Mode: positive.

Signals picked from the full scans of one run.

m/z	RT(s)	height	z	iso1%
439.160	256	6.6e3	-	-
255.945	257	1.1e4	1	27
470.137	257	8.7e3	-	-
88.021	257	5.4e3	-	-
231.907	257	6.5e3	-	-
202.216	257	1.4e4	1	15
177.954	257	5.0e3	-	-
290.074	258	9.3e3	-	-
353.229	259	2.2e4	1	17
369.195	259	1.0e4	-	-
821.933	259	6.0e3	-	-
236.999	259	5.6e3	-	-
821.684	259	5.2e3	-	-
126.990	259	4.6e3	-	-
935.315	260	4.6e3	-	-
262.236	260	1.2e4	1	17
272.936	260	7.2e3	-	-
377.229	260	4.9e3	-	-
199.182	261	4.0e4	1	11
231.904	261	5.8e3	-	-
221.163	261	4.6e3	-	-
430.506	263	3.2e4	-	-
261.643	263	2.0e4	-	-
273.149	263	1.5e4	-	-
253.636	263	1.3e4	-	-
234.626	263	1.3e4	2	35
255.137	263	1.2e4	-	-
519.229	263	1.1e4	-	-
292.121	263	7.9e3	2	31
466.320	263	5.4e3	-	-
808.580	263	5.1e3	-	-
294.615	263	4.8e3	2	37
243.631	263	3.2e4	2	28
510.280	263	2.6e4	1	24
244.645	263	2.2e4	2	41
247.147	263	1.5e4	2	35
496.272	263	1.4e4	2	56
319.241	263	1.4e4	1	24
264.144	263	1.3e4	2	29
504.763	263	1.2e4	-	-
